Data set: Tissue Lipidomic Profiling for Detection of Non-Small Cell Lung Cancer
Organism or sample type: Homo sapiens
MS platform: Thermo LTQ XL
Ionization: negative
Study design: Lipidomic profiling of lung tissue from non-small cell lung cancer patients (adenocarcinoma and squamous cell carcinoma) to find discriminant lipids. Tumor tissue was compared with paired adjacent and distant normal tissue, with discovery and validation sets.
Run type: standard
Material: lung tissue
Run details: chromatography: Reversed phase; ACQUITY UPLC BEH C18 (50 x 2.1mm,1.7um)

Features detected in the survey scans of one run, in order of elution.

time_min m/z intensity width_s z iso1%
2.73 147.0295 1.2e4 25 - -
2.73 175.0137 1.1e4 11 - -
2.75 257.8185 1.9e4 31 - -
2.75 520.1384 1.4e4 6 - -
2.75 168.0190 1.3e4 10 - -
2.75 252.0883 1.2e4 41 - -
2.77 184.9491 1.7e4 13 - -
2.77 146.9219 1.2e4 12 - -
2.80 159.8925 2.4e4 72 - -
2.80 295.0640 1.9e4 70 - -
2.80 221.0812 1.7e4 39 - -
2.80 157.8705 1.4e4 8 - -
2.80 222.0771 1.3e4 12 - -
2.80 112.0388 1.2e4 7 - -
2.80 209.9757 1.2e4 12 - -
2.80 182.0346 1.2e4 11 - -
2.82 142.0032 2.0e4 48 - -
2.83 180.9806 1.6e4 42 - -
2.83 149.9868 1.5e4 13 - -
2.83 150.0546 1.4e4 15 - -
2.83 167.8354 1.3e4 19 - -
2.83 204.9923 1.2e4 24 - -
2.83 198.9654 9.8e3 13 - -
2.85 187.8875 1.5e4 30 - -
2.85 192.8891 1.4e4 12 - -
2.85 250.1441 1.3e4 36 - -
2.85 252.0157 1.3e4 50 - -
2.85 506.3345 1.0e4 10 - -
2.85 205.0244 1.0e4 11 - -
2.87 204.0291 1.6e4 92 - -
2.87 159.9743 1.5e4 38 - -
2.87 184.8885 1.4e4 11 - -
2.87 132.9219 1.2e4 7 - -
2.87 178.0246 1.1e4 18 - -
2.89 189.0293 1.6e4 89 - -
2.89 392.9296 1.2e4 14 - -
2.89 260.9826 1.1e4 11 - -
2.89 178.0133 1.1e4 8 - -
2.89 156.0188 1.0e4 11 - -
2.91 143.0348 2.4e4 18 - -
